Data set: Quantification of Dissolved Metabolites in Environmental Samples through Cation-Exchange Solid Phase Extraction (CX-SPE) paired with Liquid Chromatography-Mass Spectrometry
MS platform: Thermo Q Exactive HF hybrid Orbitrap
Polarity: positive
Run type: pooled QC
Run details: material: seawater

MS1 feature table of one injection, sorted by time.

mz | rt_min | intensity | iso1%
149.060 | 13.87 | 1.4e4 | -
137.984 | 13.89 | 1.4e4 | -
226.936 | 13.91 | 3.2e4 | -
397.398 | 13.91 | 1.4e4 | -
375.937 | 13.97 | 2.8e4 | -
108.081 | 13.97 | 1.3e4 | -
120.972 | 13.99 | 4.8e4 | -
374.903 | 13.99 | 4.2e4 | -
129.957 | 13.99 | 2.6e4 | -
310.877 | 13.99 | 1.9e4 | -
200.968 | 13.99 | 1.6e4 | -
232.912 | 13.99 | 1.4e4 | -
230.916 | 14.00 | 3.0e4 | -
244.933 | 14.00 | 1.3e4 | -
193.002 | 14.02 | 4.0e4 | -
678.996 | 14.02 | 1.7e4 | -
213.094 | 14.02 | 1.6e4 | -
167.093 | 14.02 | 1.6e4 | -
168.069 | 14.02 | 1.5e4 | -
164.971 | 14.04 | 1.5e4 | -
232.926 | 14.08 | 1.9e4 | -
158.986 | 14.12 | 1.4e4 | -
208.934 | 14.13 | 2.4e4 | -
194.997 | 14.13 | 1.9e4 | -
169.002 | 14.13 | 1.4e4 | -
105.045 | 14.15 | 6.0e4 | -
326.905 | 14.15 | 2.5e4 | -
214.984 | 14.15 | 2.2e4 | -
304.923 | 14.17 | 3.5e4 | -
374.912 | 14.17 | 2.5e4 | -
297.960 | 14.17 | 2.2e4 | -
115.964 | 14.17 | 1.7e4 | -
165.991 | 14.17 | 1.7e4 | -
397.398 | 14.17 | 1.5e4 | -
137.107 | 14.17 | 1.5e4 | -
414.903 | 14.17 | 1.4e4 | -
266.173 | 14.17 | 1.3e4 | -
480.035 | 14.17 | 1.3e4 | -
308.939 | 14.18 | 8.4e4 | -
470.941 | 14.18 | 6.4e4 | 17
139.988 | 14.18 | 5.1e4 | -
458.053 | 14.18 | 4.2e4 | -
388.896 | 14.18 | 3.2e4 | -
309.973 | 14.18 | 3.0e4 | -
364.935 | 14.18 | 2.0e4 | -
186.952 | 14.18 | 2.0e4 | -
141.983 | 14.18 | 1.9e4 | -
305.989 | 14.18 | 1.7e4 | -
492.923 | 14.18 | 1.5e4 | -
165.071 | 14.18 | 1.4e4 | -
189.114 | 14.18 | 1.4e4 | -
306.920 | 14.18 | 1.3e4 | -
84.081 | 14.18 | 1.3e4 | -
366.914 | 14.20 | 5.5e4 | -
207.018 | 14.20 | 4.5e4 | -
178.986 | 14.20 | 3.0e4 | -
286.957 | 14.20 | 2.9e4 | -
284.921 | 14.20 | 2.4e4 | -
348.050 | 14.20 | 1.8e4 | -
209.013 | 14.20 | 1.8e4 | -
448.959 | 14.20 | 1.5e4 | -
324.913 | 14.20 | 1.5e4 | -
558.887 | 14.20 | 1.4e4 | -
414.929 | 14.20 | 1.3e4 | -
262.939 | 14.22 | 2.9e4 | -
222.950 | 14.22 | 1.4e4 | -
122.060 | 14.26 | 1.4e4 | -
63.064 | 14.26 | 1.3e4 | -
151.035 | 14.28 | 1.3e4 | -
257.968 | 14.30 | 1.4e4 | -
141.114 | 14.30 | 1.3e4 | -
165.071 | 14.33 | 1.5e4 | -
181.033 | 14.35 | 6.4e4 | -
170.096 | 14.35 | 1.5e4 | -
79.042 | 14.38 | 1.5e4 | -
346.054 | 14.39 | 1.7e4 | -
232.912 | 14.39 | 1.3e4 | -
214.939 | 14.43 | 1.3e4 | -
156.949 | 14.44 | 5.6e4 | -
134.967 | 14.44 | 3.5e4 | -
196.941 | 14.44 | 3.2e4 | -
262.913 | 14.44 | 2.2e4 | -
285.229 | 14.44 | 1.3e4 | -
101.035 | 14.48 | 1.3e4 | -
310.877 | 14.49 | 3.2e4 | -
220.887 | 14.49 | 2.2e4 | -
222.879 | 14.49 | 2.0e4 | -
360.867 | 14.49 | 1.7e4 | -
193.089 | 14.51 | 1.0e5 | 11
270.885 | 14.51 | 6.1e4 | -
105.045 | 14.51 | 6.0e4 | -
168.113 | 14.51 | 1.3e4 | -
131.070 | 14.53 | 2.7e4 | -
276.898 | 14.56 | 4.2e4 | -
613.159 | 14.56 | 1.4e4 | -
298.880 | 14.57 | 2.7e4 | -
454.860 | 14.59 | 1.5e4 | -
216.095 | 14.61 | 2.3e4 | -
346.844 | 14.62 | 2.6e4 | -
426.801 | 14.62 | 2.6e4 | -
476.842 | 14.62 | 1.9e4 | -
322.826 | 14.62 | 1.7e4 | -
256.263 | 14.62 | 1.4e4 | -
412.816 | 14.62 | 1.3e4 | -
222.911 | 14.64 | 3.4e4 | -
376.008 | 14.64 | 2.2e4 | -
128.071 | 14.64 | 1.4e4 | -
306.852 | 14.66 | 8.3e4 | -
324.850 | 14.66 | 1.4e4 | -
325.884 | 14.67 | 2.0e4 | -
358.872 | 14.69 | 1.7e4 | -
495.958 | 14.69 | 1.7e4 | -
158.081 | 14.69 | 1.5e4 | -
286.866 | 14.69 | 1.5e4 | -
404.819 | 14.71 | 6.7e4 | -
304.899 | 14.71 | 2.4e4 | -
478.822 | 14.71 | 1.5e4 | -
184.949 | 14.72 | 4.4e4 | -
524.769 | 14.72 | 3.3e4 | -
451.884 | 14.72 | 2.1e4 | -
424.848 | 14.72 | 1.6e4 | -
116.028 | 14.72 | 1.3e4 | -
137.082 | 14.72 | 1.3e4 | -
158.986 | 14.72 | 1.3e4 | -
691.102 | 14.74 | 2.7e4 | -
272.152 | 14.74 | 1.7e4 | -
273.147 | 14.74 | 1.6e4 | -
397.974 | 14.74 | 1.6e4 | -
319.107 | 14.74 | 1.6e4 | -
504.782 | 14.74 | 1.4e4 | -
423.851 | 14.74 | 1.4e4 | -
318.300 | 14.74 | 1.3e4 | -
257.091 | 14.75 | 9.1e4 | -
296.045 | 14.75 | 5.7e4 | -
617.781 | 14.75 | 3.2e4 | -
622.736 | 14.75 | 3.1e4 | -
228.123 | 14.75 | 1.7e4 | -
136.076 | 14.75 | 1.5e4 | -
369.101 | 14.75 | 1.4e4 | -
105.045 | 14.77 | 6.0e4 | -
127.050 | 14.79 | 1.7e4 | -
453.864 | 14.79 | 1.3e4 | -
536.165 | 14.79 | 1.3e4 | -
257.128 | 14.79 | 1.3e4 | -
202.997 | 14.80 | 6.9e4 | -
221.008 | 14.80 | 3.1e4 | -
602.914 | 14.80 | 2.6e4 | -
487.921 | 14.80 | 2.5e4 | -
168.069 | 14.80 | 2.1e4 | -
727.818 | 14.80 | 2.0e4 | -
218.975 | 14.80 | 1.5e4 | -
260.001 | 14.80 | 1.4e4 | -
217.077 | 14.82 | 8.1e4 | -
377.882 | 14.82 | 5.3e4 | -
372.926 | 14.82 | 5.2e4 | -
497.831 | 14.82 | 4.2e4 | -
612.825 | 14.82 | 3.3e4 | -
367.971 | 14.82 | 2.7e4 | -
607.869 | 14.82 | 2.5e4 | -
235.951 | 14.82 | 2.2e4 | -
475.836 | 14.82 | 2.2e4 | -
482.965 | 14.82 | 1.9e4 | -
455.843 | 14.82 | 1.9e4 | -
455.860 | 14.82 | 1.7e4 | -
717.907 | 14.82 | 1.7e4 | -
251.985 | 14.82 | 1.4e4 | -
239.149 | 14.82 | 1.4e4 | -
252.144 | 14.82 | 1.3e4 | -
252.977 | 14.83 | 6.8e4 | -
244.024 | 14.83 | 5.8e4 | -
290.072 | 14.83 | 3.9e4 | -
248.022 | 14.83 | 2.2e4 | -
480.792 | 14.83 | 1.6e4 | -
180.982 | 14.83 | 1.3e4 | -
216.078 | 14.85 | 2.2e4 | -
349.117 | 14.85 | 2.1e4 | -
103.956 | 14.85 | 1.9e4 | -
179.010 | 14.85 | 1.7e4 | -
276.964 | 14.85 | 1.3e4 | -
451.994 | 14.85 | 1.3e4 | -
183.965 | 14.87 | 9.6e4 | -
194.085 | 14.87 | 8.6e4 | 16
240.906 | 14.87 | 6.5e4 | -
158.912 | 14.87 | 5.0e4 | -
398.811 | 14.87 | 4.3e4 | -
492.876 | 14.87 | 3.8e4 | -
292.014 | 14.87 | 2.9e4 | -
518.761 | 14.87 | 1.8e4 | -
580.763 | 14.87 | 1.8e4 | -
352.259 | 14.87 | 1.8e4 | -
141.066 | 14.87 | 1.7e4 | -
470.881 | 14.87 | 1.7e4 | -
84.081 | 14.87 | 1.5e4 | -
120.957 | 14.87 | 1.4e4 | -
115.095 | 14.87 | 1.4e4 | -
85.051 | 14.87 | 1.3e4 | -
473.958 | 14.87 | 1.3e4 | -
70.041 | 14.87 | 1.3e4 | -
354.026 | 14.88 | 9.6e4 | -
220.916 | 14.88 | 9.5e4 | -
